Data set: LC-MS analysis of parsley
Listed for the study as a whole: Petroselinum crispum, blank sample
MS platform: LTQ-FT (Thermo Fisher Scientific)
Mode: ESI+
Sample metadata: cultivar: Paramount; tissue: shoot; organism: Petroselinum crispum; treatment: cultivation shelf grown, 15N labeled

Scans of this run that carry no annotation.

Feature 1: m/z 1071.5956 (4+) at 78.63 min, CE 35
908.4491   100
1292.5532   99
1235.4437   92
909.0540   71
1234.6552   66
1259.6705   23
1300.5952   22
1225.8624   21
1293.1566   18
843.2008   17

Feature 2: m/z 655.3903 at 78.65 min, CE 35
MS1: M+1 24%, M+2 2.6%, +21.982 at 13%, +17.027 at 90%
637.5205   100
636.6926   98
604.3269   75
273.1611   38
631.2332   37
504.9594   37
253.3201   29
249.0082   25
611.0563   21
614.6038   21

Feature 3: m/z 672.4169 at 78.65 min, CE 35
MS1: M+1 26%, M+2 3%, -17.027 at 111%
654.1407   100
654.9147   60
627.2969   40
649.5807   33
454.2032   31
637.0129   31
385.4031   24
607.3487   23
511.3661   22
619.7280   21

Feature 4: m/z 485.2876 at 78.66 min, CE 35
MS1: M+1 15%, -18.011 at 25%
467.3674   100
293.1595   58
466.7410   47
281.3098   17
431.2417   16
369.1626   13
404.3039   12
455.6572   12
175.0775   12
197.2292   10

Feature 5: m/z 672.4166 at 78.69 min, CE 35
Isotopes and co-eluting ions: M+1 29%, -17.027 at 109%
654.3488   100
653.3325   46
330.9306   27
492.9478   26
492.2281   23
629.3058   22
444.4875   22
646.1431   20
436.1752   18
648.8524   18

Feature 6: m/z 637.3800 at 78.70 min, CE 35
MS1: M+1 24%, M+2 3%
313.3093   100
457.3951   62
439.3160   16
475.3622   12
619.4180   7
301.1793   4
409.4282   2
385.2745   2
355.2900   2

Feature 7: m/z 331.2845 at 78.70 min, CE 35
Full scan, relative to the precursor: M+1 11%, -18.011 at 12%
313.2615   100

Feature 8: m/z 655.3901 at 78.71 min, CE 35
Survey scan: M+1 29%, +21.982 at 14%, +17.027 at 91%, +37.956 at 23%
638.8016   100
637.7198   90
647.2393   49
631.4500   39
639.7337   34
553.4985   31
437.3065   29
491.3284   23
624.0724   21
552.6354   19

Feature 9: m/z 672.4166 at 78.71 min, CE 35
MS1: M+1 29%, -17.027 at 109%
655.3122   100
629.5328   50
527.5091   44
656.0446   43
272.0821   37
657.4534   28
454.4875   26
444.1017   23
503.2480   23
381.1846   23

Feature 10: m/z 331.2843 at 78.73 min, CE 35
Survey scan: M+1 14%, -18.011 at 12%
313.3173   100

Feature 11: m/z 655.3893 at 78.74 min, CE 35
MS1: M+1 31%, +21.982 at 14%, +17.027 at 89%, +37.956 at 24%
639.6082   100
595.1912   48
637.6638   47
615.6362   42
625.7057   30
624.9554   30
616.5459   29
647.3289   27
497.3245   26
623.9073   23

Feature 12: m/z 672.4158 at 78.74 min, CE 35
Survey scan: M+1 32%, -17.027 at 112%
655.5814   100
654.8449   72
636.6293   42
553.2123   36
637.7800   32
511.5670   31
566.8189   29
600.6033   27
613.2195   25
618.8492   24

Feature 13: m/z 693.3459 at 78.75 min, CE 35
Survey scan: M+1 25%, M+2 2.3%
675.6612   100
271.2739   73
674.3954   64
553.4030   45
606.3155   41
613.6843   36
379.1096   32
381.3250   28
684.5814   27
552.5085   27

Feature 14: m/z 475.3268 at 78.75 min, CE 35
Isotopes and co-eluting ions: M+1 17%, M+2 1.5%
313.3891   100
271.1831   45
457.3434   27
439.4018   4
257.3120   4
385.2671   3
355.3057   3
383.1773   3
239.0074   2

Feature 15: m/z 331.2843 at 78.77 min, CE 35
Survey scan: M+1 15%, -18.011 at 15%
313.3011   100

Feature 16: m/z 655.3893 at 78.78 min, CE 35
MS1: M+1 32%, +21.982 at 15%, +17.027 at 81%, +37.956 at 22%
616.3615   100
647.2779   82
639.7087   61
631.5705   55
638.6569   48
632.3354   41
624.1201   37
637.6835   32
550.7338   25
528.6438   21

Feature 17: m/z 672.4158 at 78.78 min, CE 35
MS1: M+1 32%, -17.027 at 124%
655.4926   100
624.7491   61
587.2059   58
375.2350   57
654.7260   38
542.6370   34
526.3517   30
637.1907   29
400.3172   28
463.1425   27

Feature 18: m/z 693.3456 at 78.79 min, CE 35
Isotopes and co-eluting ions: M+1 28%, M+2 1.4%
675.4168   100
475.1983   48
271.0638   41
530.7994   34
661.3651   33
531.4195   32
595.4381   26
551.6678   26
321.1396   23
455.2562   22

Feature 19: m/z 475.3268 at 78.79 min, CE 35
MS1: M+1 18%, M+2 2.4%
313.2775   100
271.1523   26
457.3745   23
439.2246   4
239.0768   4
383.1975   3
257.2504   3
355.2307   2
183.0138   2

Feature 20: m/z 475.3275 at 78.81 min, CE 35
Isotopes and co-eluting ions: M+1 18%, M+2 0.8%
313.3145   100
271.1550   32
457.2957   26
239.1072   4
439.3184   4
385.3004   3
383.2184   3
341.3015   2

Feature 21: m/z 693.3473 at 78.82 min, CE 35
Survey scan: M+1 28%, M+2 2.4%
531.0870   100
674.7325   96
675.5989   66
553.1921   50
437.1920   35
536.2108   34
656.3490   28
321.1512   26
405.3992   22
547.6138   21

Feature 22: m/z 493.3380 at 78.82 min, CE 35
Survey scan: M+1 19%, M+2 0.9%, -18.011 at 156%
475.1816   100
484.2555   35
301.0144   20
244.9708   16
283.2714   16
329.2715   11
447.9171   11
172.1290   11
391.4765   10
449.6659   10

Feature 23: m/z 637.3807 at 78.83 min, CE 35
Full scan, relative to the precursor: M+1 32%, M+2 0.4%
313.3308   100
458.3780   75
314.3553   71
457.3240   52
476.2701   15
440.3200   13
475.2239   11
620.3762   7
439.1996   6
386.2452   4

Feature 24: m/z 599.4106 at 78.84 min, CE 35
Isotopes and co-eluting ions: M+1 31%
221.1009   100
581.5620   57
507.4838   46
391.3229   28
299.2618   16
427.3020   16
580.8967   12
373.3569   9
203.1039   8
211.2350   7

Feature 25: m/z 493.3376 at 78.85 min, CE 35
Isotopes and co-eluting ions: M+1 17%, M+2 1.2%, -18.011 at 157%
475.4201   100
483.7707   60
449.2516   44
347.2403   41
375.1812   33
283.2611   31
325.3119   29
301.0448   28
447.4098   24
306.2056   22

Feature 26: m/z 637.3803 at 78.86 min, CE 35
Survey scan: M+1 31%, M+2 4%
313.3257   100
458.4085   73
457.3163   36
440.1629   15
475.6990   13
439.0895   9
620.3789   7
476.4166   4
332.1106   3
386.4335   2

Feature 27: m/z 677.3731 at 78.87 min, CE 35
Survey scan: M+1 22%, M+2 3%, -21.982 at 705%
515.3981   100
516.4427   9
365.2373   6
421.2510   3
347.2202   3

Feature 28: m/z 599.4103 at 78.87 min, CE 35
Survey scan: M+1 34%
221.1530   100
507.4505   79
581.4874   57
391.2424   32
427.4410   19
563.5148   16
419.4401   11
299.2105   11
441.3432   10
203.2302   9

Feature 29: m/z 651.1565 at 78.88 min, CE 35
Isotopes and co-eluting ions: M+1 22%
271.0575   100
519.2407   59
565.0845   6
433.1976   4
475.1797   3
632.5495   3
633.3920   2
403.2286   2

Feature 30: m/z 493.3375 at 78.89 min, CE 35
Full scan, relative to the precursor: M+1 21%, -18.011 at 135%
475.4077   100
476.5722   81
433.3883   76
353.0475   66
341.2427   34
305.7367   34
184.0827   33
447.4427   29
437.4766   27
320.1476   26

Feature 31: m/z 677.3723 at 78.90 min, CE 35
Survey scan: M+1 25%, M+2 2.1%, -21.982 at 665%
515.3978   100
516.5439   8
365.2400   6
421.2975   2

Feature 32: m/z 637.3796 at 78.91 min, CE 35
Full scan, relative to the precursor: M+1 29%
313.3384   100
457.3606   62
458.4003   59
439.2425   13
475.0613   9
620.3158   8
476.2444   8
440.2805   6
301.1453   4
332.3038   4

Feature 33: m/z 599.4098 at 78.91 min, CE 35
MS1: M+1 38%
221.1448   100
507.3900   75
581.5065   47
391.4392   37
563.4836   16
299.2166   12
365.1428   11
287.3487   10
373.3827   8
427.4075   8

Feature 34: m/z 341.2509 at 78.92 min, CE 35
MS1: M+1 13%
323.2979   100
247.2462   6
134.9910   4
149.0451   4
120.9907   3
217.1353   2
305.2395   2
109.0152   2

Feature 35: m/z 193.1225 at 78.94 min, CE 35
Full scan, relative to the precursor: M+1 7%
147.0095   100
175.0176   40
137.0154   18
105.0381   9
165.1124   6
123.0071   5
149.0735   5
91.0424   3

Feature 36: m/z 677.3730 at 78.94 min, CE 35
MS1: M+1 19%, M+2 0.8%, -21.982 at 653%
515.4269   100
516.5431   10
365.2453   6
421.3036   3

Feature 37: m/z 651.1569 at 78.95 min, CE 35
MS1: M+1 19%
271.1328   100
519.2357   71
565.2026   7
433.2758   5
633.3737   3
632.4818   3
403.2412   2

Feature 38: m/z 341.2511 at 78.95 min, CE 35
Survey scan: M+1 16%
323.2531   100
247.1821   5
135.0896   4
149.0949   3
305.2964   3
121.0048   3
161.0116   3
245.2538   2

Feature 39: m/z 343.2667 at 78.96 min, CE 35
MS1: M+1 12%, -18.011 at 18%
325.3026   100
283.2853   93
307.3382   4

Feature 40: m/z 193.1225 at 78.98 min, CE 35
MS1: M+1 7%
147.0329   100
175.0233   41
136.9658   18
104.9346   9
165.0916   6
122.9529   5
149.1076   4
90.9810   3
121.0501   2

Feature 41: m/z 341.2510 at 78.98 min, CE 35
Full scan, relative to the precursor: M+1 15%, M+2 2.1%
323.3331   100
247.1967   6
135.1003   4
121.0037   3
149.0278   3
108.9462   2
305.2501   2
160.9620   2

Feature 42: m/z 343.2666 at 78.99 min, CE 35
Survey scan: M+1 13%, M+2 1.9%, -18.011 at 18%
283.2897   100
325.2730   82

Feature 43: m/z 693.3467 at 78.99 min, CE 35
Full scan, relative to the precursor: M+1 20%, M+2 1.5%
663.3204   100
675.5593   13
531.6758   12
676.9554   10
585.3987   9
684.7782   7
607.1624   7
511.0926   6
569.4633   6
563.7344   6

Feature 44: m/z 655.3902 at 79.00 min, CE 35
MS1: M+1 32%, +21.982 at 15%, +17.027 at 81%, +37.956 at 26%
638.8126   100
639.6642   81
499.4692   67
632.4555   62
617.4746   59
613.5383   59
647.1954   52
579.3333   50
413.5098   44
634.6528   44

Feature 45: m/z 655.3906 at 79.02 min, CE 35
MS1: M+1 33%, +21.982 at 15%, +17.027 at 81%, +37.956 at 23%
615.2272   100
636.8133   56
639.4158   42
631.3216   37
637.5964   29
583.9244   21
647.5543   16
611.4328   14
623.4820   13
634.1022   12

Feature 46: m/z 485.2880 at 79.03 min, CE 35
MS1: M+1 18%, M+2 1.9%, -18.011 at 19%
467.1904   100
365.3680   32
205.1727   29
476.0476   24
443.4517   24
440.7684   22
465.3901   21
438.8763   18
476.7185   17
370.0976   16

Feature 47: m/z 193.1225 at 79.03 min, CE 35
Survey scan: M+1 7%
146.9925   100
174.9947   41
137.0358   18
104.9420   10
165.0425   6
123.0439   5
149.0734   4
90.9098   3
121.0575   2

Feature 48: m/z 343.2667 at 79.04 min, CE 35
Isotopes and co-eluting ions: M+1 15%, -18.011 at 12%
283.3158   100
325.3282   62

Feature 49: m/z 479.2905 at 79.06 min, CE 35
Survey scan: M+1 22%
461.2637   100
337.3131   76
417.2200   4
263.2426   3

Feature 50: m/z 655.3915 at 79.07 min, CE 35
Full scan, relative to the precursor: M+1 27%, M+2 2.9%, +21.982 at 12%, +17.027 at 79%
636.6194   100
615.2744   61
638.6622   47
631.2995   41
637.6484   33
491.4385   27
639.4117   21
519.3737   16
477.4746   13
524.3203   12

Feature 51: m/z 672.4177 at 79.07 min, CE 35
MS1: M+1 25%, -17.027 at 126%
654.4487   100
626.3295   56
655.2431   44
604.2629   32
562.5051   29
555.5554   27
619.4498   26
511.7007   24
390.3907   23
658.2204   21

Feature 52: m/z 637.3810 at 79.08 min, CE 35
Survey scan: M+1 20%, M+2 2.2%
457.3202   100
619.5343   28
505.1877   19
439.2068   19
301.1992   18
475.1746   18
579.4523   5
613.5383   5
383.3736   4
495.4626   4

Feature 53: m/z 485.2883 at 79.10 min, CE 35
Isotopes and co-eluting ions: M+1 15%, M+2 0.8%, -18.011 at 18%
467.2737   100
385.3735   29
424.6970   25
423.0828   24
415.4514   19
181.0983   18
284.2018   17
185.1103   15
227.2117   15
272.9042   14

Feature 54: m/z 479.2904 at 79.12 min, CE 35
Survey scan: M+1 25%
461.2889   100
337.2941   75
263.3239   4
417.2000   4

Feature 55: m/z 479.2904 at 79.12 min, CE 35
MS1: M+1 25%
461.2655   100
337.3230   68
462.2444   35
417.2266   5
263.2875   3

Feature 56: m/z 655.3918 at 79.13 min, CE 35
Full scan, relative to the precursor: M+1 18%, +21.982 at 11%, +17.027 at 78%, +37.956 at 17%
636.4288   100
637.3145   99
615.3499   60
642.8503   57
639.1981   49
403.2996   44
613.4691   31
563.6897   28
442.3080   25
477.0815   25

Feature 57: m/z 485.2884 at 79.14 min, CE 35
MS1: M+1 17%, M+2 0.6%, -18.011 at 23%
441.2928   100
465.4304   53
309.1755   45
439.1212   44
468.7587   44
270.1645   39
257.0954   39
467.2732   35
227.1836   31
394.9913   30

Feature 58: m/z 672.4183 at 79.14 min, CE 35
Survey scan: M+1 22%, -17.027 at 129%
623.5004   100
655.2617   87
605.0076   79
654.4555   51
469.2590   39
610.5899   39
628.3575   38
640.2222   38
451.4062   35
501.0925   34

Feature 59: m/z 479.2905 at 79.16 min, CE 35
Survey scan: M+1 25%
461.2440   100
337.3378   70
462.2481   25
338.3622   20
417.1947   5
263.2376   3

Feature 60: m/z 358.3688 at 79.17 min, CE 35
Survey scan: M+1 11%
105.9910   100
101.9695   46
341.3630   41
301.8203   10
270.1021   8
299.1797   8
283.1240   7
283.8697   6
187.1775   5
266.8571   5

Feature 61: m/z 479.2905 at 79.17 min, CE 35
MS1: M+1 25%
462.2952   100
338.3603   56
463.3629   41
339.3163   25
264.1496   4
418.3198   4
419.2405   3

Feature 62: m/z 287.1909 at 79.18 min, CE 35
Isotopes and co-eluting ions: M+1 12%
144.9736   100
143.0038   68
203.0078   58
163.0004   24
269.1944   21
125.0336   7
97.0023   3

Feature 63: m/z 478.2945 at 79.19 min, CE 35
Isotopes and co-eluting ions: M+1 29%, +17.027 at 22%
460.4669   100
338.6999   96
461.7376   54
459.3813   46
435.2529   42
463.2564   34

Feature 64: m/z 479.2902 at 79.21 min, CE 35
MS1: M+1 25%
462.2419   100
338.3023   67
463.3161   50
339.3780   26
337.3221   14
418.1813   4
264.2299   3
419.1072   2

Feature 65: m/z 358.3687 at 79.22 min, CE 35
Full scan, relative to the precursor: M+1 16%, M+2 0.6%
105.9862   100
341.3252   45
101.9836   32
280.1144   16
322.3106   11
330.3001   10
317.1601   9
267.1341   7
279.1986   4
229.2822   4

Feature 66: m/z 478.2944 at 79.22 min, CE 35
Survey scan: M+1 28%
460.0576   100
462.5929   100
461.4274   74
197.3181   74

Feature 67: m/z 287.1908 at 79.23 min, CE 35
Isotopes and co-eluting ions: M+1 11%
144.9650   100
142.9944   72
202.9924   45
162.9192   25
269.2877   19
125.0548   8
97.0270   3
255.2166   3

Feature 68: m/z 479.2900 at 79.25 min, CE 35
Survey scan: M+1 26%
462.2332   100
338.3434   62
463.3098   25
339.3890   16
418.2476   4
264.2844   2

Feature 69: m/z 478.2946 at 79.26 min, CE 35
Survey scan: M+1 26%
293.4916   100
460.6336   100
176.3011   79
459.7466   69

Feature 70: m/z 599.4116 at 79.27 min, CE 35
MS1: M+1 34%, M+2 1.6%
221.1366   100
581.4819   92
507.3688   89
391.3934   37
203.1354   16
427.3784   16
299.3484   15
563.4477   12
247.2316   11
417.1533   11

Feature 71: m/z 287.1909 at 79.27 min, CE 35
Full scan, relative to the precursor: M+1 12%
144.9780   100
142.9886   64
202.9720   51
162.9960   26
269.2064   19
125.0229   7
202.1125   3
97.0261   3
255.1992   2
201.0152   2

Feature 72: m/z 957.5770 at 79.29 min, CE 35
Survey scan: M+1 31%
479.3004   100
762.6577   26
743.7757   26
700.6227   22
649.7253   20
939.8021   20
803.2741   19
521.3171   17
617.6198   17
903.6297   17

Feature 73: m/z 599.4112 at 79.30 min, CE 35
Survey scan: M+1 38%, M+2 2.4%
221.1859   100
507.4749   81
581.5755   63
391.4474   40
427.3394   23
419.3521   19
563.4866   15
580.9163   13
299.3288   12
203.2504   11

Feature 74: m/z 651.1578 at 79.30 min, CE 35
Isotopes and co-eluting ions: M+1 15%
271.0544   100
519.1984   71
475.1496   4
565.1960   4
632.4855   3
433.2054   3

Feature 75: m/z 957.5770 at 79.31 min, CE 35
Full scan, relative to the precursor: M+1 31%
479.3923   100
478.7042   21
940.4492   20
480.3745   18
461.3755   14
495.9813   13
914.8686   13
837.2101   10
899.2651   10
860.4965   9

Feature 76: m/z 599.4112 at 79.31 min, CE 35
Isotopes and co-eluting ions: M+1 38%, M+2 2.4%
508.5429   100
221.1591   91
582.5223   72
581.5447   43
507.3911   43
222.0698   32
591.0757   28
583.6318   25
467.5036   24
317.1370   24

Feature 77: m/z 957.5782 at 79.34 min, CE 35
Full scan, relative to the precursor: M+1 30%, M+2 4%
479.3726   100
894.8260   13
611.3012   10

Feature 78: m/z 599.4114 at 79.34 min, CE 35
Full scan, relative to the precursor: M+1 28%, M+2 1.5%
221.1365   100
507.4670   66
581.4916   65
391.4215   23
427.4771   21
299.2243   14
419.4415   12
563.5598   11
203.2479   10
207.1752   9

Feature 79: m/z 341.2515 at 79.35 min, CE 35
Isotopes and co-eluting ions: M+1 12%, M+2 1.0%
323.2809   100
135.0140   4
247.2864   4
305.2885   3
109.0260   3
121.0561   2
245.1111   2
149.1104   2
231.0695   2
217.1485   2

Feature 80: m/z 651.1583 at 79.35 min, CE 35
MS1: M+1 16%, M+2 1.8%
271.0750   100
519.1725   70
565.0719   6
433.1558   5
633.4014   3
475.2853   3

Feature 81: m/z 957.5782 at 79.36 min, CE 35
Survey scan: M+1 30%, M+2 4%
479.2459   100
480.4567   11
810.6213   10
940.4230   9
337.3965   8
818.0003   8
462.3951   8
607.0209   6
894.8012   5

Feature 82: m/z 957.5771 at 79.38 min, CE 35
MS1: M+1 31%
479.3713   100
895.9349   30
785.3002   30
925.4354   26
537.0247   21
771.4221   20
899.4900   20
337.2398   19
763.6826   19
895.2018   19

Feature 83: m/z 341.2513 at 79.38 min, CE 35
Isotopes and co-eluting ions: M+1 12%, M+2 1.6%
323.3487   100
135.0968   3
149.0748   3
120.9952   3
305.2952   3
146.9934   2
217.1536   2
175.0181   2

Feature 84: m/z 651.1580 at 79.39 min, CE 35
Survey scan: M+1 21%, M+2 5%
271.1284   100
519.2021   73
565.0761   9
433.1030   4
632.5108   3
633.3951   3
403.3084   3
501.1534   2

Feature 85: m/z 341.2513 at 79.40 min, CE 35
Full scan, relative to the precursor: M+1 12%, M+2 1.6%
325.3650   100
307.2995   3

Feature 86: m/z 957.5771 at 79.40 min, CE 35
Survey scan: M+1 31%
479.3008   100
940.0918   31
913.9825   26
475.1205   25
949.0706   24
417.4197   23
918.1812   15

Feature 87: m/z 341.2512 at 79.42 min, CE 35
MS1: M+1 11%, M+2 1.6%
323.2897   100
247.2407   7
135.1102   4
305.2595   3
121.0092   2
245.2099   2
161.0644   2
299.2294   2

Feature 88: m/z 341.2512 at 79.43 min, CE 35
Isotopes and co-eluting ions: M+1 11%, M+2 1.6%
325.3000   100
314.3915   5
307.2595   3

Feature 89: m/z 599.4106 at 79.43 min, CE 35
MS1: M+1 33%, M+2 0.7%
221.1501   100
582.5202   98
222.1295   71
508.5995   66
507.5010   60
581.6945   35
391.4099   32
564.4451   30
392.3448   26
248.1641   19

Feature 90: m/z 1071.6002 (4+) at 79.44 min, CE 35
1234.9269   100
908.6063   81
1292.4615   51
1259.6077   36
1321.5104   25
1293.1763   25
1235.8380   17
844.3940   13
409.4034   12
1364.5521   12

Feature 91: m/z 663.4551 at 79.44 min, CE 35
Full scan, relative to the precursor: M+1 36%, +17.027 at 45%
607.4234   100
551.3395   46
495.3651   4
645.4872   3

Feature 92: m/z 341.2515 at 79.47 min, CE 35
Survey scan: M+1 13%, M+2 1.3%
325.3122   100
307.2257   3
283.3260   3

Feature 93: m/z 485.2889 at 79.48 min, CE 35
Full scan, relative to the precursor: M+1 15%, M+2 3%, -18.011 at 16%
467.4906   100
449.2134   30
468.2241   22
476.4319   21
439.0146   20
323.0615   20
429.7585   17
329.3354   17
387.1370   13
281.3388   10

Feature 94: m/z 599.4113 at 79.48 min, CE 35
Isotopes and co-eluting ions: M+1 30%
221.0524   100
508.5135   66
582.5341   58
581.5126   52
507.5644   48
222.1455   37
392.4551   29
427.4166   22
419.3434   17
564.5023   17

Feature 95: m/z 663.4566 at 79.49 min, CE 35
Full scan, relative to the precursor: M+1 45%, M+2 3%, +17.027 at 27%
607.3890   100
551.3757   51
495.4551   4
645.3524   3

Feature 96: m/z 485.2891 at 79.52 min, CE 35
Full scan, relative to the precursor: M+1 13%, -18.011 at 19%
466.7476   100
413.4404   45
471.4454   44
277.3001   44
172.9796   37
441.3695   36
456.7230   34
367.3330   31
376.8544   31
195.1384   31

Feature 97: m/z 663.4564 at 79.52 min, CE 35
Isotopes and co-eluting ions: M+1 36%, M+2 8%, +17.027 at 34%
607.3655   100
551.2781   56
495.3416   4
645.5740   3

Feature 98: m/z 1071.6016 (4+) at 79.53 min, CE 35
908.6687   100
1292.4688   98
1234.8920   79
1258.9421   35
1235.9768   29
722.3877   29
1259.5984   29
1248.7354   25
1547.2649   15
1013.0288   13

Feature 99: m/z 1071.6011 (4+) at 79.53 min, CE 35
1292.7767   100
908.7744   95
1259.6245   69
1235.3851   64
1234.7473   47
844.7059   23
1321.7521   23
409.3662   22
843.0468   22
508.2871   18

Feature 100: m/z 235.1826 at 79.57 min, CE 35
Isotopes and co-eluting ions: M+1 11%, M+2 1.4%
122.9353   100
104.9629   36

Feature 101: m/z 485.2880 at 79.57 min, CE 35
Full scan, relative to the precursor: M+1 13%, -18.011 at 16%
467.5524   100
312.3323   40
466.8315   38
449.3703   29
468.5338   25
329.2920   23
401.1463   19
444.1111   19
341.2930   19
320.0473   19

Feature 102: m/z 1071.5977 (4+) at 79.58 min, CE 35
908.4437   100
1292.7467   88
1234.8291   75
1259.5789   58
909.3113   35
844.4382   33
409.2939   30
894.6290   26
1225.7001   22
1107.1556   20

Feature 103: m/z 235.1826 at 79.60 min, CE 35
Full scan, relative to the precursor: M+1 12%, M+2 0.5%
122.9333   100
104.9251   37

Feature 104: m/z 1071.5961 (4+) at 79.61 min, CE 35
1292.3929   100
908.4722   54
1234.5917   38
1235.2996   31
844.3616   30
1107.3607   28
1259.6482   17
1054.2146   15
722.6039   15
1169.0809   14

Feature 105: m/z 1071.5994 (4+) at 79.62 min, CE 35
908.6327   100
1292.5331   69
1235.3794   58
1234.6796   54
844.1847   27
409.3389   21
1259.7390   20
1961.8654   17
1236.0625   14
1322.0790   13

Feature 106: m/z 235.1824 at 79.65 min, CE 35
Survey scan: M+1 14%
122.9349   100
104.9169   36

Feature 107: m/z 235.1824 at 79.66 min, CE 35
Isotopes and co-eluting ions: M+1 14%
122.9536   100
123.9626   59
104.9200   38
105.9375   20

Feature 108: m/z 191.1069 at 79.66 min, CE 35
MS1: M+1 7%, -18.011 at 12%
172.9856   100
105.0079   7
90.8877   7
145.0258   7
147.0161   4

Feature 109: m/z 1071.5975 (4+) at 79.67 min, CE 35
1463.8607   100
1259.3114   97
908.4386   97
723.5135   97
1053.7329   89
786.6363   75
805.2095   63
909.3080   41
942.5524   39
778.9306   36

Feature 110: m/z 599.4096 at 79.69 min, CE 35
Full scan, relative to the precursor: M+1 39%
221.1089   100
581.5381   56
507.4490   56
391.2910   34
427.4941   24
299.3088   21
247.1730   18
419.4356   15
563.5618   11
203.2061   10

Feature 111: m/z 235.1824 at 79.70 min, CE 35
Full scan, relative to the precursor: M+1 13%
122.9518   100
104.9236   34
123.9743   28
106.0035   10

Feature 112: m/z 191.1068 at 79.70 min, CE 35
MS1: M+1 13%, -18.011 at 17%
172.9802   100
104.9179   8
90.9007   8
145.0987   7
147.0497   4

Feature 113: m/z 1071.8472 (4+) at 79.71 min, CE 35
908.5426   100
1174.0095   37
1292.3654   36
1147.7853   32
1053.2710   30
899.4362   29
1325.8772   25
508.4401   20
409.1458   20
1477.6030   20

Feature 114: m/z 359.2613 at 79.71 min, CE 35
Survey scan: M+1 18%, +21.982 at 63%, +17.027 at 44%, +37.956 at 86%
341.3054   100
251.2664   14
105.8577   6
323.3870   5
342.1630   5
296.2267   5
247.1794   5
295.2498   4
265.1603   2

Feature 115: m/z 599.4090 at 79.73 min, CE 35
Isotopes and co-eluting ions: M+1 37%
221.1766   100
581.3994   84
507.4778   65
391.4087   47
419.4459   18
299.2792   16
427.4595   15
203.1890   13
563.3412   11
247.2042   11

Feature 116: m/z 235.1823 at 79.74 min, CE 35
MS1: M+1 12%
122.9661   100
104.9171   37
124.0343   20
105.9218   7

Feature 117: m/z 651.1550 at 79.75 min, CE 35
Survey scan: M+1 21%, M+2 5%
271.0539   100
519.2168   62
565.1448   5
433.2941   3
403.1206   3
475.0515   3
633.7025   2

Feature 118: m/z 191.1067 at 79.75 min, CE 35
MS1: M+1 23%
173.0021   100
90.9087   8
104.9071   7
145.1316   7
147.0738   4
